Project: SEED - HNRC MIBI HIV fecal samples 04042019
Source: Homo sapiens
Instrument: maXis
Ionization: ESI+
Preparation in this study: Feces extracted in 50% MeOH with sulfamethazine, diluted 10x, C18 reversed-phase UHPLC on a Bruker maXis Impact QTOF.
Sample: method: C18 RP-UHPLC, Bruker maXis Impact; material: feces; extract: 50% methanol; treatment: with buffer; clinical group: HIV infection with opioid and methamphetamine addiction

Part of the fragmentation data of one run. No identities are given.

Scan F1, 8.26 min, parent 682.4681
# | m/z | rel_int [%]
1 | 83.0849 | 5
2 | 129.0911 | 5
3 | 149.1337 | 9
4 | 158.0806 | 13
5 | 161.1340 | 7
6 | 163.1148 | 4
7 | 175.1486 | 7
8 | 189.1281 | 8
9 | 189.1653 | 5
10 | 201.1628 | 15
11 | 212.1258 | 6
12 | 215.1811 | 10
13 | 321.2604 | 11
14 | 339.2687 | 32
15 | 340.2735 | 6
16 | 414.2999 | 100
17 | 415.3040 | 33
18 | 416.3073 | 4

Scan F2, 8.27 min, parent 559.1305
# | m/z | rel_int [%]
1 | 171.0289 | 4
2 | 189.1639 | 4
3 | 223.0647 | 10
4 | 225.0572 | 5
5 | 266.9995 | 6
6 | 268.0057 | 3
7 | 268.9939 | 7
8 | 277.2203 | 3
9 | 287.0061 | 8
10 | 301.0562 | 5
11 | 302.0553 | 3
12 | 337.2346 | 7
13 | 355.0712 | 7
14 | 356.0712 | 6
15 | 357.0695 | 10
16 | 358.0652 | 3
17 | 557.4603 | 3
18 | 559.1325 | 100

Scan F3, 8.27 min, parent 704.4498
# | m/z | rel_int [%]
1 | 89.0606 | 2
2 | 133.0868 | 2
3 | 273.1485 | 3
4 | 436.2795 | 3
5 | 454.2950 | 41
6 | 455.3020 | 10
7 | 701.4808 | 29
8 | 702.4896 | 10
9 | 704.4508 | 100

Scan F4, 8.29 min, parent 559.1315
# | m/z | rel_int [%]
1 | 121.0958 | 5
2 | 133.0989 | 5
3 | 139.1103 | 5
4 | 208.0352 | 7
5 | 225.0541 | 7
6 | 226.0450 | 7
7 | 233.1911 | 7
8 | 268.9965 | 7
9 | 287.0056 | 7
10 | 309.2054 | 9
11 | 311.2235 | 6
12 | 357.0674 | 13
13 | 358.0706 | 8
14 | 557.2609 | 8
15 | 557.4568 | 8
16 | 559.1325 | 100

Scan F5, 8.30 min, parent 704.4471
# | m/z | rel_int [%]
1 | 133.0862 | 4
2 | 277.2196 | 4
3 | 301.2082 | 3
4 | 454.2946 | 27
5 | 455.2962 | 5
6 | 701.4811 | 100
7 | 702.4834 | 56
8 | 704.4492 | 53

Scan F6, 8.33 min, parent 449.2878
# | m/z | rel_int [%]
1 | 156.0745 | 4
2 | 447.3049 | 14
3 | 449.2891 | 100

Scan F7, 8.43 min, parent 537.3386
# | m/z | rel_int [%]
1 | 263.2332 | 3
2 | 267.0006 | 5
3 | 275.2017 | 3
4 | 282.2803 | 4
5 | 283.1850 | 6
6 | 497.2836 | 4
7 | 535.2702 | 13
8 | 537.3416 | 100

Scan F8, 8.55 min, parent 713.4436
# | m/z | rel_int [%]
1 | 149.1354 | 4
2 | 514.3512 | 5
3 | 597.4204 | 23
4 | 598.4189 | 12
5 | 711.4304 | 15
6 | 711.5103 | 4
7 | 711.9361 | 22
8 | 713.4458 | 100

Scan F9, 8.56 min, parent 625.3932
# | m/z | rel_int [%]
1 | 289.9433 | 1
2 | 331.9555 | 2
3 | 351.9620 | 1
4 | 393.9709 | 2
5 | 413.9765 | 2
6 | 415.9726 | 2
7 | 455.9895 | 3
8 | 457.9853 | 1
9 | 475.9944 | 4
10 | 477.9883 | 5
11 | 540.0062 | 14
12 | 541.0114 | 3
13 | 558.0179 | 4
14 | 559.0195 | 1
15 | 622.0295 | 100
16 | 623.0328 | 26
17 | 625.3948 | 6

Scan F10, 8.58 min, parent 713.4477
# | m/z | rel_int [%]
1 | 314.1694 | 7
2 | 514.3530 | 4
3 | 597.4248 | 4
4 | 641.4118 | 6
5 | 711.4271 | 15
6 | 711.5192 | 10
7 | 711.9313 | 9
8 | 713.4484 | 100

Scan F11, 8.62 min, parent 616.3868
# | m/z | rel_int [%]
1 | 168.0015 | 7
2 | 268.9824 | 6
3 | 289.9502 | 9
4 | 290.9337 | 8
5 | 331.9532 | 10
6 | 337.2385 | 12
7 | 349.9641 | 7
8 | 393.9721 | 38
9 | 413.9784 | 9
10 | 415.9743 | 18
11 | 455.9850 | 16
12 | 457.9844 | 9
13 | 475.9933 | 26
14 | 477.9892 | 29
15 | 540.0060 | 100
16 | 558.0184 | 41
17 | 614.4477 | 9
18 | 616.3840 | 61

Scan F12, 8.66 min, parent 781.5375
# | m/z | rel_int [%]
1 | 89.0586 | 3
2 | 133.0865 | 3
3 | 779.4852 | 2
4 | 781.5466 | 100

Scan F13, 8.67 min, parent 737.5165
# | m/z | rel_int [%]
1 | 89.0593 | 1
2 | 102.0678 | 3
3 | 117.0932 | 2
4 | 144.0811 | 1
5 | 492.2914 | 1
6 | 597.4417 | 2
7 | 641.3975 | 2
8 | 642.4188 | 1
9 | 669.4221 | 2
10 | 737.5177 | 100

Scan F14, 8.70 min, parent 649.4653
# | m/z | rel_int [%]
1 | 219.2120 | 2
2 | 242.8511 | 1
3 | 539.4542 | 2
4 | 613.3789 | 1
5 | 645.9156 | 2
6 | 646.3987 | 16
7 | 646.9004 | 11
8 | 647.4041 | 7
9 | 649.4650 | 100

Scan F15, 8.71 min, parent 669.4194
# | m/z | rel_int [%]
1 | 337.1661 | 3
2 | 667.4091 | 11
3 | 667.9173 | 6
4 | 669.4180 | 100

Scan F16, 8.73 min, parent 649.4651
# | m/z | rel_int [%]
1 | 277.2161 | 2
2 | 585.4093 | 2
3 | 617.4184 | 2
4 | 646.3970 | 13
5 | 646.8998 | 7
6 | 647.3961 | 5
7 | 649.4668 | 100

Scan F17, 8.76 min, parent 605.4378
# | m/z | rel_int [%]
1 | 233.1895 | 6
2 | 602.3733 | 58
3 | 602.8718 | 37
4 | 603.3763 | 14
5 | 603.8839 | 5
6 | 605.4398 | 100

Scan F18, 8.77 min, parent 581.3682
# | m/z | rel_int [%]
1 | 560.4738 | 4
2 | 579.3549 | 4
3 | 581.3642 | 100

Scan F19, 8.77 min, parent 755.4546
# | m/z | rel_int [%]
1 | 115.0779 | 10
2 | 752.5157 | 11
3 | 753.5427 | 8
4 | 755.4582 | 100

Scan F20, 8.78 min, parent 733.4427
# | m/z | rel_int [%]
1 | 87.0438 | 3
2 | 121.0645 | 2
3 | 277.2159 | 4
4 | 357.2724 | 2
5 | 451.2333 | 3
6 | 495.2559 | 2
7 | 730.4869 | 3
8 | 730.9635 | 4
9 | 731.4746 | 3
10 | 733.4421 | 100

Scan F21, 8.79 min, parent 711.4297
# | m/z | rel_int [%]
1 | 89.0609 | 2
2 | 131.0712 | 2
3 | 233.1920 | 3
4 | 277.2126 | 2
5 | 333.1944 | 1
6 | 365.1936 | 2
7 | 597.4151 | 2
8 | 681.4235 | 2
9 | 708.4751 | 2
10 | 709.5029 | 2
11 | 711.4304 | 100

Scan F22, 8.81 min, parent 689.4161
# | m/z | rel_int [%]
1 | 121.0673 | 1
2 | 135.0833 | 1
3 | 147.0806 | 1
4 | 177.1126 | 1
5 | 233.1923 | 2
6 | 277.2143 | 2
7 | 278.2155 | 1
8 | 311.6853 | 1
9 | 315.1920 | 1
10 | 355.2135 | 1
11 | 363.1756 | 2
12 | 407.2040 | 1
13 | 637.3732 | 1
14 | 659.4130 | 2
15 | 686.4583 | 1
16 | 686.9437 | 1
17 | 687.4347 | 2
18 | 689.4164 | 100

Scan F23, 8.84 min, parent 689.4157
# | m/z | rel_int [%]
1 | 147.0816 | 2
2 | 177.1134 | 1
3 | 185.0815 | 1
4 | 233.1914 | 3
5 | 234.1958 | 2
6 | 247.1700 | 1
7 | 277.2115 | 1
8 | 281.2476 | 2
9 | 333.2035 | 2
10 | 451.2398 | 1
11 | 637.3854 | 1
12 | 659.3998 | 1
13 | 660.8971 | 1
14 | 686.3938 | 1
15 | 686.4448 | 1
16 | 686.9448 | 2
17 | 687.4557 | 2
18 | 689.4169 | 100

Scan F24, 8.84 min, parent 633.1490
# | m/z | rel_int [%]
1 | 223.0640 | 5
2 | 224.0677 | 2
3 | 225.0528 | 2
4 | 267.0030 | 2
5 | 281.0490 | 4
6 | 283.0519 | 3
7 | 285.0089 | 3
8 | 287.0085 | 3
9 | 300.0658 | 2
10 | 301.0579 | 5
11 | 343.0118 | 3
12 | 355.0698 | 11
13 | 356.0706 | 6
14 | 357.0696 | 13
15 | 358.0656 | 5
16 | 373.1038 | 3
17 | 630.3625 | 4
18 | 633.1498 | 100

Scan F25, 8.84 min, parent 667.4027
# | m/z | rel_int [%]
1 | 133.0847 | 1
2 | 233.1907 | 3
3 | 271.1489 | 1
4 | 277.2175 | 1
5 | 289.1673 | 1
6 | 311.1897 | 1
7 | 333.2013 | 1
8 | 355.2151 | 1
9 | 363.1837 | 1
10 | 377.2160 | 1
11 | 451.2334 | 1
12 | 524.5067 | 1
13 | 624.3841 | 1
14 | 637.3976 | 1
15 | 664.4322 | 1
16 | 664.9373 | 1
17 | 665.4273 | 1
18 | 667.4031 | 100

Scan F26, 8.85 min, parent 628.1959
# | m/z | rel_int [%]
1 | 207.0320 | 10
2 | 223.0642 | 30
3 | 224.0640 | 6
4 | 225.0495 | 11
5 | 266.9993 | 14
6 | 281.0523 | 14
7 | 285.0087 | 15
8 | 299.0620 | 22
9 | 300.0608 | 9
10 | 341.0167 | 9
11 | 355.0700 | 61
12 | 356.0706 | 25
13 | 357.0688 | 12
14 | 359.0300 | 8
15 | 360.0280 | 6
16 | 371.1003 | 16
17 | 625.3917 | 100
18 | 626.3974 | 42

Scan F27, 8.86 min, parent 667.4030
# | m/z | rel_int [%]
1 | 121.0626 | 1
2 | 233.1892 | 2
3 | 277.2166 | 1
4 | 311.1867 | 1
5 | 333.2054 | 1
6 | 355.2122 | 1
7 | 451.2301 | 1
8 | 495.2571 | 1
9 | 524.5139 | 2
10 | 525.5001 | 1
11 | 553.2722 | 1
12 | 664.4239 | 2
13 | 664.9176 | 1
14 | 667.4034 | 100

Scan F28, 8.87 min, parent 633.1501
# | m/z | rel_int [%]
1 | 121.0651 | 9
2 | 147.0799 | 6
3 | 149.0961 | 6
4 | 225.0550 | 7
5 | 233.1897 | 11
6 | 277.2126 | 7
7 | 285.0074 | 6
8 | 341.0158 | 5
9 | 357.0720 | 18
10 | 358.0710 | 7
11 | 373.0981 | 6
12 | 451.2322 | 7
13 | 573.4412 | 6
14 | 630.3817 | 17
15 | 630.8674 | 14
16 | 631.3615 | 6
17 | 631.4800 | 7
18 | 633.1481 | 100

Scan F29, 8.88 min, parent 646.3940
# | m/z | rel_int [%]
1 | 121.0667 | 2
2 | 147.0822 | 3
3 | 165.0936 | 2
4 | 233.1941 | 2
5 | 273.1434 | 3
6 | 277.2176 | 3
7 | 311.1826 | 2
8 | 311.6884 | 3
9 | 451.2281 | 3
10 | 643.4448 | 3
11 | 646.3917 | 100

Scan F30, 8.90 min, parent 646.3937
# | m/z | rel_int [%]
1 | 93.0705 | 6
2 | 97.0990 | 5
3 | 121.0658 | 5
4 | 145.1020 | 5
5 | 147.0795 | 5
6 | 184.8887 | 6
7 | 233.1891 | 6
8 | 273.1419 | 7
9 | 397.2706 | 8
10 | 462.9969 | 4
11 | 643.4231 | 5
12 | 644.4555 | 5
13 | 646.3911 | 100

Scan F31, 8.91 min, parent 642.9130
# | m/z | rel_int [%]
1 | 165.0914 | 100
2 | 233.1871 | 67
3 | 277.2136 | 77
4 | 311.1822 | 54
5 | 357.2754 | 85
6 | 359.2215 | 68

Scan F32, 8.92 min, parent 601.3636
# | m/z | rel_int [%]
1 | 83.0503 | 1
2 | 121.0650 | 2
3 | 147.0797 | 1
4 | 165.0902 | 1
5 | 233.1904 | 2
6 | 277.2149 | 1
7 | 289.1720 | 1
8 | 311.1863 | 1
9 | 465.2075 | 1
10 | 598.4517 | 3
11 | 599.4639 | 1
12 | 601.3638 | 100

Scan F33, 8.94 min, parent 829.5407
# | m/z | rel_int [%]
1 | 117.0900 | 1
2 | 133.0839 | 2
3 | 144.0760 | 1
4 | 177.1131 | 2
5 | 601.3697 | 1
6 | 826.5986 | 1
7 | 827.5188 | 1
8 | 829.5456 | 100

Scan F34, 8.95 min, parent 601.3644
# | m/z | rel_int [%]
1 | 103.0397 | 1
2 | 121.0645 | 2
3 | 133.0834 | 1
4 | 165.0890 | 1
5 | 233.1880 | 2
6 | 277.2206 | 2
7 | 289.1636 | 1
8 | 311.1875 | 1
9 | 333.1960 | 1
10 | 407.2060 | 1
11 | 507.2892 | 1
12 | 545.8111 | 1
13 | 598.4507 | 3
14 | 599.4628 | 2
15 | 601.3633 | 100

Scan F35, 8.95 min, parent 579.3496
# | m/z | rel_int [%]
1 | 89.0599 | 1
2 | 121.0637 | 1
3 | 133.0883 | 1
4 | 135.1167 | 1
5 | 161.1323 | 1
6 | 165.0904 | 1
7 | 173.1329 | 1
8 | 233.1917 | 1
9 | 234.1953 | 1
10 | 277.2137 | 1
11 | 280.2372 | 1
12 | 407.2071 | 1
13 | 553.2709 | 1
14 | 559.4734 | 2
15 | 577.3860 | 1
16 | 579.3505 | 100

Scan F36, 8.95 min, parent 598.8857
# | m/z | rel_int [%]
1 | 121.1010 | 37
2 | 161.1304 | 35
3 | 233.1880 | 73
4 | 234.1934 | 46
5 | 277.2177 | 31
6 | 279.2327 | 39
7 | 311.1814 | 35
8 | 316.2001 | 53
9 | 317.2043 | 42
10 | 318.2185 | 100
11 | 476.2661 | 43
12 | 545.3033 | 56
13 | 551.3219 | 61
14 | 595.4337 | 90
15 | 596.4309 | 51
16 | 597.3461 | 51

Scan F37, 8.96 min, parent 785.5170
# | m/z | rel_int [%]
1 | 133.0884 | 2
2 | 166.0896 | 2
3 | 184.0759 | 2
4 | 201.1674 | 2
5 | 783.1744 | 2
6 | 785.5182 | 100

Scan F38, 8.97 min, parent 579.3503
# | m/z | rel_int [%]
1 | 83.0863 | 1
2 | 95.0858 | 1
3 | 107.0861 | 1
4 | 121.0656 | 1
5 | 147.1169 | 1
6 | 163.1498 | 1
7 | 233.1893 | 2
8 | 277.2156 | 2
9 | 279.2307 | 1
10 | 311.7017 | 1
11 | 407.2018 | 1
12 | 507.2986 | 1
13 | 523.2942 | 1
14 | 523.7972 | 1
15 | 551.3201 | 1
16 | 558.4500 | 1
17 | 559.4702 | 2
18 | 579.3504 | 100

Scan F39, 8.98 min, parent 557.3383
# | m/z | rel_int [%]
1 | 105.0685 | 1
2 | 121.0639 | 1
3 | 137.0998 | 1
4 | 147.0759 | 1
5 | 147.1209 | 1
6 | 209.1091 | 1
7 | 233.1908 | 2
8 | 277.2229 | 1
9 | 463.2771 | 1
10 | 501.2738 | 1
11 | 507.2948 | 1
12 | 555.4355 | 1
13 | 557.3359 | 100

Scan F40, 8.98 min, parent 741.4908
# | m/z | rel_int [%]
1 | 102.0688 | 2
2 | 599.4313 | 13
3 | 600.4295 | 7
4 | 601.4219 | 2
5 | 671.4808 | 1
6 | 739.5464 | 1
7 | 741.4910 | 100

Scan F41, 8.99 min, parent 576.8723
# | m/z | rel_int [%]
1 | 95.0861 | 51
2 | 97.1003 | 48
3 | 109.1017 | 54
4 | 133.1043 | 61
5 | 135.1169 | 93
6 | 137.1317 | 46
7 | 147.1198 | 54
8 | 149.1306 | 49
9 | 161.1314 | 60
10 | 177.1129 | 73
11 | 177.1644 | 75
12 | 277.2119 | 62
13 | 279.2316 | 78
14 | 291.2297 | 47
15 | 389.3422 | 76
16 | 390.3479 | 56
17 | 557.4586 | 100
18 | 559.4643 | 97

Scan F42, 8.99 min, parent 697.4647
# | m/z | rel_int [%]
1 | 405.2529 | 1
2 | 641.4326 | 1
3 | 660.4197 | 1
4 | 661.4352 | 1
5 | 694.5129 | 1
6 | 695.4877 | 2
7 | 697.4658 | 100

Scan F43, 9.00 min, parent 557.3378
# | m/z | rel_int [%]
1 | 117.0715 | 1
2 | 121.0624 | 1
3 | 131.0862 | 1
4 | 147.0796 | 1
5 | 147.1163 | 1
6 | 165.0920 | 1
7 | 171.1174 | 1
8 | 173.1327 | 1
9 | 184.8882 | 1
10 | 223.0668 | 1
11 | 233.1900 | 2
12 | 247.1726 | 1
13 | 277.2162 | 1
14 | 445.3354 | 1
15 | 463.2682 | 2
16 | 551.3195 | 1
17 | 555.4370 | 1
18 | 557.3372 | 100

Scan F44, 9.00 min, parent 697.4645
# | m/z | rel_int [%]
1 | 405.2526 | 2
2 | 697.4632 | 100

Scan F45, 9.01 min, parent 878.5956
# | m/z | rel_int [%]
1 | 99.0793 | 1
2 | 254.2106 | 2
3 | 536.5024 | 3
4 | 537.5040 | 2
5 | 538.5188 | 2
6 | 554.5132 | 1
7 | 555.5139 | 1
8 | 556.5367 | 1
9 | 599.4244 | 1
10 | 858.6280 | 1
11 | 874.5788 | 2
12 | 875.5864 | 4
13 | 876.5867 | 1
14 | 878.5957 | 100

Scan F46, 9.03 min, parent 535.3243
# | m/z | rel_int [%]
1 | 121.0668 | 2
2 | 184.8875 | 4
3 | 223.0618 | 2
4 | 282.2794 | 4
5 | 309.2778 | 2
6 | 463.2720 | 2
7 | 495.3019 | 7
8 | 497.2787 | 1
9 | 507.2808 | 2
10 | 535.3246 | 100

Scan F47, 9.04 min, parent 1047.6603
# | m/z | rel_int [%]
1 | 313.2814 | 2
2 | 538.5203 | 2
3 | 1043.7151 | 2
4 | 1044.7438 | 2
5 | 1047.6583 | 100

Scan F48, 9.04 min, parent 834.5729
# | m/z | rel_int [%]
1 | 254.2111 | 1
2 | 255.2173 | 1
3 | 361.2325 | 1
4 | 512.3231 | 1
5 | 581.3665 | 1
6 | 813.5771 | 1
7 | 831.5419 | 1
8 | 832.5455 | 1
9 | 834.5715 | 100

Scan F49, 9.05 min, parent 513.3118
# | m/z | rel_int [%]
1 | 121.0658 | 5
2 | 142.9362 | 6
3 | 184.8887 | 6
4 | 233.1918 | 4
5 | 245.1490 | 4
6 | 256.2660 | 9
7 | 283.2669 | 4
8 | 463.2709 | 4
9 | 513.3106 | 100

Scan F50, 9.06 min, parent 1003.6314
# | m/z | rel_int [%]
1 | 1003.6337 | 100

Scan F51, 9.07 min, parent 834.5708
# | m/z | rel_int [%]
1 | 124.0774 | 2
2 | 831.5693 | 4
3 | 834.5690 | 100

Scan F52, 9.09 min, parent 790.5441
# | m/z | rel_int [%]
1 | 133.0801 | 1
2 | 255.2188 | 1
3 | 279.2292 | 1
4 | 421.2279 | 1
5 | 493.3131 | 1
6 | 787.5277 | 1
7 | 788.5674 | 1
8 | 790.5431 | 100

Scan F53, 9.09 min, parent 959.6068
# | m/z | rel_int [%]
1 | 959.6056 | 100

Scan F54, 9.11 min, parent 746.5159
# | m/z | rel_int [%]
1 | 89.0601 | 1
2 | 117.0904 | 1
3 | 164.9186 | 1
4 | 222.8819 | 1
5 | 449.2908 | 1
6 | 743.5000 | 1
7 | 746.5183 | 100

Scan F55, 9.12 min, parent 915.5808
# | m/z | rel_int [%]
1 | 164.9187 | 1
2 | 911.6949 | 1
3 | 912.6796 | 1
4 | 913.6588 | 1
5 | 915.5791 | 100

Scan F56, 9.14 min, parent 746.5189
# | m/z | rel_int [%]
1 | 164.9174 | 1
2 | 369.3557 | 2
3 | 743.5146 | 2
4 | 746.5175 | 100

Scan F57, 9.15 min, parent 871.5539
# | m/z | rel_int [%]
1 | 142.9387 | 1
2 | 164.9208 | 1
3 | 277.2148 | 1
4 | 278.2189 | 1
5 | 279.2355 | 1
6 | 869.5534 | 1
7 | 871.5535 | 100

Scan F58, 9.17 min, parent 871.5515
# | m/z | rel_int [%]
1 | 142.9390 | 3
2 | 164.9192 | 2
3 | 736.5455 | 3
4 | 756.5120 | 2
5 | 871.5514 | 100

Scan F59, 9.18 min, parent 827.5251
# | m/z | rel_int [%]
1 | 99.0801 | 1
2 | 161.1339 | 1
3 | 279.2325 | 1
4 | 807.6073 | 1
5 | 824.6135 | 1
6 | 827.5266 | 100

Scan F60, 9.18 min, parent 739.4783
# | m/z | rel_int [%]
1 | 142.9395 | 2
2 | 164.9204 | 14
3 | 555.5237 | 2
4 | 574.5306 | 2
5 | 619.4239 | 2
6 | 623.4565 | 2
7 | 736.5345 | 100
8 | 737.5372 | 58
9 | 739.4741 | 39

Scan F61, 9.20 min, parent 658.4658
# | m/z | rel_int [%]
1 | 149.1334 | 1
2 | 163.1475 | 1
3 | 164.9226 | 1
4 | 175.1452 | 1
5 | 195.1371 | 1
6 | 201.1631 | 1
7 | 243.2112 | 1
8 | 247.1679 | 1
9 | 283.2603 | 1
10 | 343.2246 | 1
11 | 357.2802 | 11
12 | 358.2820 | 2
13 | 405.2628 | 1
14 | 619.4324 | 2
15 | 621.4490 | 1
16 | 623.4088 | 1
17 | 655.4850 | 3
18 | 658.4652 | 100

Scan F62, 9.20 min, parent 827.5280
# | m/z | rel_int [%]
1 | 117.0912 | 1
2 | 164.9193 | 1
3 | 824.6052 | 2
4 | 825.6127 | 2
5 | 827.5273 | 100

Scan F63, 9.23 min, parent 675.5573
# | m/z | rel_int [%]
1 | 135.1178 | 10
2 | 142.9385 | 9
3 | 147.1154 | 8
4 | 149.1321 | 8
5 | 163.1466 | 9
6 | 175.1485 | 7
7 | 189.1638 | 9
8 | 201.1654 | 8
9 | 215.1799 | 12
10 | 265.2525 | 8
11 | 275.2025 | 12
12 | 283.2672 | 11
13 | 321.2629 | 7
14 | 357.2793 | 100
15 | 358.2829 | 30
16 | 538.5181 | 9
17 | 641.4116 | 12
18 | 673.5016 | 29

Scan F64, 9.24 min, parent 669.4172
# | m/z | rel_int [%]
1 | 161.1346 | 2
2 | 206.8955 | 2
3 | 277.2157 | 4
4 | 319.2306 | 2
5 | 320.2269 | 2
6 | 355.2822 | 2
7 | 357.2833 | 2
8 | 395.2808 | 3
9 | 667.4117 | 2
10 | 669.4188 | 100

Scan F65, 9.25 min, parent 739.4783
# | m/z | rel_int [%]
1 | 109.0997 | 1
2 | 142.9355 | 2
3 | 164.9195 | 3
4 | 623.4072 | 2
5 | 736.5367 | 77
6 | 737.5399 | 40
7 | 739.4751 | 100

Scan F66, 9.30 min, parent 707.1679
# | m/z | rel_int [%]
1 | 223.0623 | 6
2 | 224.0637 | 3
3 | 225.0432 | 2
4 | 281.0529 | 4
5 | 299.0714 | 3
6 | 341.0197 | 3
7 | 355.0717 | 8
8 | 355.2609 | 2
9 | 356.0708 | 7
10 | 357.0683 | 13
11 | 358.0703 | 3
12 | 359.0309 | 2
13 | 361.0311 | 3
14 | 371.1010 | 3
15 | 373.0999 | 3
16 | 374.1020 | 2
17 | 431.0848 | 3
18 | 707.1685 | 100

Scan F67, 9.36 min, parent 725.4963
# | m/z | rel_int [%]
1 | 89.0600 | 3
2 | 188.1023 | 3
3 | 276.2670 | 2
4 | 319.2269 | 2
5 | 723.3206 | 3
6 | 723.4960 | 3
7 | 725.4987 | 100

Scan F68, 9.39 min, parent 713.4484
# | m/z | rel_int [%]
1 | 149.1298 | 4
2 | 264.2668 | 5
3 | 272.2612 | 5
4 | 282.2788 | 11
5 | 324.2036 | 4
6 | 341.2903 | 3
7 | 416.3167 | 5
8 | 518.4884 | 4
9 | 536.5054 | 45
10 | 537.5107 | 16
11 | 554.5168 | 8
12 | 555.5201 | 5
13 | 677.4710 | 12
14 | 678.4684 | 5
15 | 710.1644 | 3
16 | 711.1628 | 6
17 | 711.4857 | 15
18 | 713.4445 | 100

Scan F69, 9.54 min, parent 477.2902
# | m/z | rel_int [%]
1 | 147.1164 | 5
2 | 177.0123 | 6
3 | 184.8892 | 7
4 | 253.0424 | 100
5 | 254.0459 | 12
6 | 271.0560 | 3
7 | 307.1079 | 4
8 | 309.1060 | 55
9 | 310.1119 | 9
10 | 363.1738 | 7
11 | 365.1662 | 30
12 | 366.1668 | 8
13 | 477.2851 | 5

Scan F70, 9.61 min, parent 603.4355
# | m/z | rel_int [%]
1 | 103.9860 | 5
2 | 116.9900 | 4
3 | 174.0632 | 5
4 | 267.1339 | 33
5 | 268.1354 | 3
6 | 323.1912 | 5
7 | 324.2049 | 85
8 | 325.2075 | 25
9 | 356.1950 | 5
10 | 600.4916 | 7
11 | 601.4223 | 38
12 | 601.4767 | 8
13 | 603.4380 | 100

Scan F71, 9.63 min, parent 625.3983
# | m/z | rel_int [%]
1 | 269.9378 | 1
2 | 289.9441 | 1
3 | 290.9282 | 1
4 | 331.9555 | 2
5 | 351.9596 | 1
6 | 393.9714 | 3
7 | 413.9771 | 2
8 | 415.9714 | 2
9 | 455.9872 | 3
10 | 475.9946 | 3
11 | 477.9891 | 5
12 | 540.0054 | 12
13 | 541.0104 | 3
14 | 558.0188 | 4
15 | 622.0294 | 100
16 | 623.0317 | 26
17 | 625.3963 | 19

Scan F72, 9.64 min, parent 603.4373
# | m/z | rel_int [%]
1 | 116.9908 | 5
2 | 131.0087 | 8
3 | 145.0241 | 4
4 | 159.0372 | 3
5 | 173.0529 | 3
6 | 174.0657 | 7
7 | 187.0713 | 3
8 | 267.1335 | 35
9 | 268.1389 | 6
10 | 323.1906 | 6
11 | 324.2034 | 100
12 | 325.2082 | 27
13 | 356.1979 | 5
14 | 600.4956 | 6
15 | 601.4149 | 15
16 | 603.4362 | 99

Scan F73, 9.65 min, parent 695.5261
# | m/z | rel_int [%]
1 | 243.1715 | 2
2 | 321.2427 | 34
3 | 322.2401 | 8
4 | 323.2557 | 4
5 | 414.3076 | 7
6 | 624.3937 | 2
7 | 625.4186 | 26
8 | 626.4234 | 6
9 | 627.4233 | 3
10 | 692.4688 | 2
11 | 693.5104 | 3
12 | 695.5225 | 100

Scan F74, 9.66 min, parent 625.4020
# | m/z | rel_int [%]
1 | 289.9429 | 1
2 | 331.9515 | 2
3 | 351.9594 | 1
4 | 393.9732 | 3
5 | 413.9755 | 2
6 | 415.9731 | 2
7 | 455.9883 | 2
8 | 457.9823 | 1
9 | 475.9954 | 3
10 | 477.9894 | 5
11 | 478.9868 | 1
12 | 540.0065 | 13
13 | 541.0102 | 2
14 | 558.0157 | 5
15 | 622.0287 | 100
16 | 623.0308 | 25
17 | 625.3961 | 19
